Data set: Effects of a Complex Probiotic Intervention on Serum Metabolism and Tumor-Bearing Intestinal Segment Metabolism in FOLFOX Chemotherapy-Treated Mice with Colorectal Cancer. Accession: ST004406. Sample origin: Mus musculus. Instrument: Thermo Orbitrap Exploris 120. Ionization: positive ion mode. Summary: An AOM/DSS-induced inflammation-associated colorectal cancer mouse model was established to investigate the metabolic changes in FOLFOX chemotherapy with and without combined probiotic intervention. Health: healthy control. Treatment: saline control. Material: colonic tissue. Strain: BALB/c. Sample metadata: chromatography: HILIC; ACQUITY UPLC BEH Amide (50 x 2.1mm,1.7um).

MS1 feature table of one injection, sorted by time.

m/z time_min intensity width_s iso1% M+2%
199.119 2.79 2.8e5 3 - -
583.545 2.79 2.7e5 5 - -
163.050 2.79 2.6e5 6 - -
512.051 2.79 2.5e5 5 43 -
389.032 2.79 2.4e5 5 - -
415.992 2.79 2.4e5 7 - -
156.077 2.79 2.3e5 7 - -
147.113 2.79 2.2e5 9 - -
183.076 2.79 2.1e5 5 - -
296.135 2.79 2.0e5 3 - -
405.159 2.79 2.0e5 3 - -
213.087 2.79 1.9e5 6 - -
130.050 2.79 1.8e5 5 - -
298.097 2.79 1.8e5 13 - -
703.574 2.79 1.7e5 7 - -
518.092 2.80 2.9e6 3 12 17
1018.151 2.80 1.9e6 3 42 44
395.024 2.80 1.8e6 5 - -
205.118 2.80 1.6e6 4 11 -
893.136 2.80 1.6e6 3 51 32
768.122 2.80 1.4e6 3 49 -
697.101 2.80 1.4e6 3 50 -
127.021 2.80 1.3e6 3 - -
148.004 2.80 1.1e6 9 - -
830.628 2.80 1.1e6 3 51 -
228.109 2.80 1.1e6 4 - -
108.011 2.80 1.0e6 3 - -
1143.166 2.80 9.7e5 3 - -
884.622 2.80 8.0e5 3 62 -
822.115 2.80 7.8e5 3 80 -
955.643 2.80 6.6e5 3 - -
574.557 2.80 6.0e5 5 42 -
700.574 2.80 5.5e5 4 - -
163.978 2.80 5.5e5 9 - -
520.039 2.80 5.4e5 5 33 -
242.079 2.80 5.3e5 3 - -
645.053 2.80 4.9e5 4 51 -
697.602 2.80 4.5e5 3 - -
393.078 2.80 4.5e5 3 - -
630.073 2.80 4.3e5 3 - -
947.130 2.80 4.2e5 3 - -
643.107 2.80 4.1e5 3 - -
505.059 2.80 3.5e5 3 - -
708.560 2.80 3.5e5 4 - -
395.525 2.80 3.5e5 5 - -
893.637 2.80 3.5e5 3 - -
822.616 2.80 3.2e5 3 - -
770.068 2.80 3.1e5 4 - -
762.080 2.80 3.0e5 4 - -
888.095 2.80 2.4e5 3 58 -
950.603 2.80 2.1e5 3 - -
211.071 2.80 1.6e5 3 - -
312.191 2.80 1.6e5 3 - -
699.575 2.81 5.9e5 4 53 -
127.019 2.81 4.8e5 4 - -
190.082 2.81 4.6e5 3 - -
707.562 2.81 4.5e5 4 - -
332.517 2.81 4.3e5 5 - -
300.191 2.81 3.8e5 3 - -
242.150 2.81 3.8e5 3 - -
768.622 2.81 3.7e5 3 - -
824.586 2.81 3.5e5 3 58 -
243.134 2.81 3.3e5 5 - -
116.082 2.81 3.3e5 8 - -
832.575 2.81 3.0e5 3 - -
763.079 2.81 2.5e5 3 60 -
949.600 2.81 2.1e5 3 - -
895.081 2.81 1.9e5 3 - -
583.047 2.81 1.9e5 4 - -
142.086 2.81 1.8e5 8 - -
159.113 2.81 1.6e5 16 - -
1013.108 2.81 1.6e5 3 - -
271.007 2.81 1.5e5 5 - -
1012.111 2.81 1.5e5 3 - -
708.097 2.81 1.5e5 3 - -
387.036 2.82 2.3e6 5 32 -
168.044 2.82 8.3e5 3 - -
207.080 2.82 7.3e5 3 - -
175.053 2.82 7.1e5 3 - -
582.546 2.82 5.5e5 5 - -
396.023 2.82 4.8e5 5 27 -
575.556 2.82 4.8e5 4 - -
637.066 2.82 4.3e5 4 58 -
168.065 2.82 3.2e5 7 - -
1023.102 2.82 3.0e5 5 - -
521.037 2.82 2.5e5 5 - -
276.180 2.82 2.4e5 3 - -
223.006 2.82 2.0e5 9 - -
148.060 2.82 2.0e5 11 - -
513.049 2.82 1.7e5 5 - -
844.565 2.82 1.5e5 5 - -
1025.100 2.82 1.5e5 5 - -
576.058 2.82 1.5e5 4 - -
773.077 2.84 1.7e6 5 25 34
274.165 2.84 1.3e6 3 - -
127.123 2.84 1.2e6 9 9 -
388.034 2.84 1.0e6 5 25 -
648.061 2.84 9.9e5 5 35 30
160.097 2.84 7.3e5 11 - -
84.081 2.84 6.9e5 10 - -
97.076 2.84 5.1e5 15 - -
898.084 2.84 3.4e5 5 - -
718.552 2.84 3.3e5 5 45 -
147.168 2.84 2.7e5 11 - -
593.536 2.84 2.6e5 3 60 -
781.059 2.84 2.4e5 5 57 -
719.551 2.84 2.4e5 5 - -
174.112 2.84 2.3e5 5 - -
710.566 2.84 2.1e5 5 - -
294.090 2.84 1.8e5 4 - -
291.016 2.84 1.7e5 9 - -
711.564 2.84 1.7e5 5 - -
586.550 2.84 1.6e5 5 - -
791.044 2.84 1.6e5 6 - -
835.580 2.84 1.6e5 5 - -
130.159 2.84 1.6e5 15 - -
900.081 2.84 1.5e5 5 - -
188.176 2.85 2.4e6 18 10 -
314.136 2.85 2.1e6 3 - -
413.997 2.85 1.9e6 8 - -
523.048 2.85 1.8e6 7 10 17
83.060 2.85 1.8e6 14 - -
120.048 2.85 1.3e6 11 - -
246.022 2.85 1.2e6 11 - -
330.010 2.85 1.2e6 9 - -
398.020 2.85 1.1e6 7 28 25
189.018 2.85 1.1e6 11 - -
314.032 2.85 1.0e6 9 16 20
230.044 2.85 9.7e5 11 13 16
539.021 2.85 9.0e5 7 12 -
120.108 2.85 6.7e5 5 - -
273.006 2.85 5.4e5 5 - -
102.037 2.85 5.3e5 10 - -
398.203 2.85 4.5e5 3 - -
185.139 2.85 4.1e5 4 - -
585.552 2.85 2.6e5 6 - -
274.092 2.85 2.5e5 4 - -
87.055 2.85 2.4e5 9 - -
843.568 2.85 1.7e5 5 - -
657.043 2.85 1.6e5 5 - -
331.234 2.85 1.4e5 10 - -
398.033 2.86 1.8e6 8 - -
204.995 2.86 1.7e6 10 4 5
288.983 2.86 7.3e5 9 - -
276.101 2.86 5.4e5 3 - -
618.145 2.86 4.8e5 3 - -
192.123 2.86 3.3e5 16 - -
129.102 2.86 2.6e5 18 - -
101.071 2.86 2.5e5 9 - -
811.027 2.86 2.3e5 3 - -
795.058 2.86 2.1e5 3 - -
325.162 2.86 1.9e5 4 - -
104.992 2.86 1.8e5 10 - -
179.118 2.86 1.7e5 15 - -
104.071 2.87 2.7e6 3 - -
70.065 2.87 1.4e6 9 - -
493.130 2.87 1.4e6 3 - -
112.087 2.87 1.3e6 11 7 -
243.101 2.87 1.1e6 3 - -
143.118 2.87 1.0e6 3 - -
98.071 2.87 2.2e5 10 - -
126.091 2.87 2.2e5 3 - -
390.084 2.87 2.0e5 3 - -
686.013 2.87 1.9e5 4 - -
561.001 2.87 1.8e5 3 - -
545.029 2.87 1.7e5 5 - -
670.038 2.87 1.6e5 3 - -
371.265 2.87 1.6e5 9 - -
269.161 2.88 1.8e6 5 14 -
265.070 2.88 5.9e5 4 - -
101.107 2.88 4.3e5 9 - -
420.016 2.88 4.1e5 5 - -
120.111 2.88 3.1e5 5 - -
435.976 2.88 2.9e5 5 - -
200.077 2.88 2.0e5 4 - -
287.052 2.88 1.6e5 4 - -
222.059 2.88 1.5e5 4 - -
371.229 2.89 7.8e5 3 - -
278.117 2.89 7.1e5 3 - -
310.965 2.89 5.6e5 6 - -
352.124 2.89 5.2e5 4 13 -
274.274 2.89 3.5e5 18 - -
420.001 2.89 3.3e5 5 - -
326.939 2.89 2.7e5 5 - -
294.988 2.89 2.5e5 5 - -
295.000 2.89 2.3e5 5 - -
334.113 2.89 2.3e5 5 - -
169.986 2.90 1.2e6 7 - -
232.154 2.90 6.4e5 3 - -
316.187 2.90 4.4e5 3 - -
223.031 2.90 3.7e5 3 - -
245.972 2.90 3.4e5 6 - -
332.956 2.90 3.4e5 4 - -
316.982 2.90 2.4e5 5 - -
348.931 2.90 1.6e5 3 - -
374.106 2.90 1.6e5 4 - -
119.118 2.91 2.5e6 7 5 -
162.112 2.91 1.2e6 3 - -
299.119 2.91 8.9e5 3 - -
106.086 2.91 6.4e5 4 - -
185.960 2.91 6.3e5 8 - -
164.109 2.91 5.7e5 7 - -
215.139 2.91 4.5e5 6 - -
229.994 2.91 2.7e5 5 - -
272.161 2.91 2.0e5 3 - -
230.152 2.91 1.7e5 3 - -
136.076 2.91 1.6e5 3 - -
184.003 2.93 5.8e5 6 - -
315.093 2.93 4.8e5 3 - -
188.128 2.93 4.2e5 6 - -
168.025 2.93 3.5e5 6 - -
274.187 2.93 2.3e5 8 - -
347.193 2.93 1.9e5 4 - -
247.004 2.93 1.6e5 2 - -
262.981 2.93 1.6e5 3 - -
276.180 2.94 2.0e6 3 - -
318.191 2.94 6.3e5 2 - -
145.133 2.94 6.0e5 3 - -
309.138 2.94 5.2e5 3 - -
171.149 2.95 8.8e5 20 8 -
237.181 2.95 7.3e5 4 - -
246.145 2.95 7.0e5 4 - -
161.128 2.95 3.3e5 4 - -
307.044 2.95 2.9e5 7 - -
85.030 2.96 2.1e6 3 - -
226.105 2.96 2.1e6 3 - -
214.039 2.96 2.0e6 3 - -
145.049 2.96 1.7e6 3 - -
323.218 2.96 1.5e6 3 - -
198.061 2.96 1.4e6 3 - -
85.028 2.96 1.4e6 3 - -
144.102 2.96 1.2e6 3 - -
255.065 2.96 8.5e5 3 - -
239.087 2.96 8.1e5 3 - -
313.057 2.96 5.9e5 3 - -
313.125 2.96 4.9e5 3 - -
102.088 2.96 3.7e5 5 - -
117.068 2.96 3.5e5 3 - -
274.049 2.97 8.4e5 5 - -
329.032 2.97 6.0e5 4 - -
225.207 2.97 3.6e5 18 - -
134.117 2.98 6.2e5 5 - -
75.055 2.98 5.0e5 4 - -
201.934 2.98 4.3e5 10 - -
298.813 2.99 9.8e5 2 - -
120.096 2.99 5.8e5 3 - -
162.899 2.99 4.8e5 18 - -
102.037 2.99 2.1e5 8 - -
278.952 3.01 2.0e6 7 - -
294.929 3.01 1.8e6 7 9 15
280.949 3.01 5.7e5 7 - -
183.005 3.01 5.5e5 3 - -
193.980 3.01 4.5e5 3 - -
196.952 3.01 4.5e5 3 - -
350.896 3.01 4.0e5 7 - -
120.966 3.01 3.7e5 6 - -
120.109 3.01 2.8e5 5 - -
138.074 3.01 1.8e5 5 - -
141.913 3.01 1.7e5 16 - -
140.047 3.02 2.7e6 4 6 8
218.943 3.02 2.1e6 5 4 15
376.929 3.02 1.8e6 5 16 32
392.906 3.02 1.3e6 5 - -
139.915 3.02 9.3e5 18 - -
387.936 3.02 8.4e5 2 - -
474.906 3.02 7.5e5 4 18 31
438.033 3.02 7.0e5 3 - -
289.959 3.02 6.0e5 3 - -
356.855 3.02 5.2e5 3 - -
274.909 3.02 5.1e5 5 - -
112.896 3.02 4.3e5 5 - -
193.998 3.02 3.9e5 4 - -
94.925 3.02 2.9e5 5 - -
193.961 3.02 2.3e5 4 - -
431.770 3.02 1.7e5 11 - -
612.818 3.02 1.6e5 5 - -
436.809 3.02 1.5e5 5 - -
486.837 3.03 2.8e6 3 - -
336.890 3.03 2.8e6 3 - -
568.783 3.03 2.8e6 3 - -
472.785 3.03 2.7e6 3 10 40
530.826 3.03 2.6e6 3 11 38
316.920 3.03 2.6e6 4 8 21
428.796 3.03 2.3e6 3 - -
630.782 3.03 1.8e6 3 - -
192.906 3.03 1.8e6 3 - -
764.737 3.03 1.8e6 3 - -
274.852 3.03 1.6e6 5 - -
766.718 3.03 1.6e6 3 - -
668.738 3.03 1.5e6 3 - -
238.913 3.03 1.5e6 3 - -
156.042 3.03 1.5e6 4 - -
488.836 3.03 1.4e6 3 - -
532.806 3.03 1.3e6 3 - -
584.814 3.03 1.3e6 3 - -
570.782 3.03 1.2e6 3 - -
768.700 3.03 1.2e6 3 - -
414.897 3.03 1.2e6 3 - -
434.867 3.03 1.1e6 3 - -
632.762 3.03 1.1e6 3 - -
670.718 3.03 9.5e5 3 - -
570.761 3.03 9.1e5 3 - -
334.874 3.03 9.0e5 3 - -
318.878 3.03 8.6e5 3 - -
388.860 3.03 8.0e5 3 - -
526.772 3.03 8.0e5 3 - -
140.936 3.03 8.0e5 5 - -
510.741 3.03 7.5e5 3 - -
608.718 3.03 7.2e5 3 - -
632.790 3.03 7.0e5 3 - -
376.826 3.03 6.9e5 3 - -
512.874 3.03 6.4e5 3 - -
490.883 3.03 6.2e5 4 - -
624.750 3.03 5.8e5 3 - -
474.803 3.03 5.5e5 3 - -
572.738 3.03 5.4e5 4 - -
808.631 3.03 5.2e5 3 - -
122.924 3.03 5.2e5 4 - -
534.806 3.03 5.1e5 3 - -
294.879 3.03 5.1e5 3 - -
728.756 3.03 5.0e5 3 - -
276.850 3.03 5.0e5 4 - -
376.806 3.03 4.9e5 4 - -
220.901 3.03 4.8e5 3 - -
454.832 3.03 4.6e5 3 - -
670.746 3.03 4.6e5 3 - -
237.892 3.03 4.2e5 4 - -
572.883 3.03 3.8e5 4 - -
512.741 3.03 3.7e5 3 - -
336.872 3.03 3.5e5 3 - -
390.858 3.03 3.4e5 3 - -
194.905 3.03 3.4e5 3 - -
335.868 3.03 3.3e5 3 - -
416.895 3.03 3.1e5 3 - -
279.110 3.03 3.0e5 4 - -
394.904 3.03 2.9e5 5 - -
536.786 3.03 2.9e5 3 - -
588.860 3.03 2.8e5 3 - -
375.803 3.03 2.8e5 5 - -
552.809 3.03 2.7e5 3 - -
221.186 3.03 2.4e5 3 - -
566.708 3.03 2.3e5 3 - -
732.720 3.03 2.3e5 3 - -
433.845 3.03 2.3e5 3 - -
334.919 3.03 2.2e5 5 - -
614.814 3.03 2.2e5 4 - -
574.880 3.03 2.1e5 3 - -
432.792 3.03 2.0e5 3 - -
293.858 3.03 2.0e5 6 - -
476.782 3.03 1.7e5 3 - -
475.760 3.03 1.7e5 7 - -
77.928 3.03 1.7e5 4 - -
456.830 3.03 1.7e5 3 - -
710.794 3.03 1.6e5 5 - -
492.882 3.03 1.5e5 4 - -
381.159 3.03 1.5e5 4 - -
412.764 3.04 2.6e6 5 7 41
180.871 3.04 2.1e6 5 - -
374.809 3.04 1.2e6 4 - -
634.740 3.04 7.2e5 4 - -
534.784 3.04 6.7e5 4 - -
672.697 3.04 6.3e5 4 - -
476.763 3.04 5.0e5 5 - -
166.951 3.04 4.8e5 5 - -
432.850 3.04 4.3e5 3 - -
572.765 3.04 4.2e5 3 - -
810.611 3.04 3.4e5 4 - -
280.865 3.04 2.9e5 3 - -
334.814 3.04 2.6e5 4 - -
434.830 3.04 2.6e5 3 - -
610.695 3.04 2.4e5 3 - -
79.990 3.04 2.4e5 7 - -
178.863 3.04 2.1e5 3 - -
574.744 3.04 2.0e5 3 - -
184.885 3.04 2.0e5 3 - -
734.697 3.04 2.0e5 3 - -
416.761 3.04 1.9e5 5 - -
710.654 3.04 1.8e5 4 - -
331.209 3.04 1.5e5 5 - -
872.614 3.04 1.4e5 3 - -
358.853 3.04 1.4e5 3 - -
474.764 3.05 1.3e6 5 - -
636.719 3.05 5.3e5 6 18 -
674.676 3.05 5.0e5 7 - -
182.888 3.05 4.0e5 3 - -
536.763 3.05 3.9e5 7 - -
574.717 3.05 3.7e5 5 - -
512.719 3.05 2.6e5 5 - -
98.926 3.05 2.4e5 5 - -
468.731 3.05 2.3e5 5 - -
550.676 3.05 2.2e5 6 - -
812.591 3.05 2.1e5 5 - -
152.022 3.05 1.7e5 5 - -
370.754 3.06 2.3e6 8 - -
86.909 3.06 1.6e6 5 - -
414.743 3.06 1.5e6 6 - -
476.744 3.06 1.4e6 6 - -
376.788 3.06 1.2e6 8 - -
372.752 3.06 9.8e5 6 - -
576.699 3.06 8.9e5 5 - -
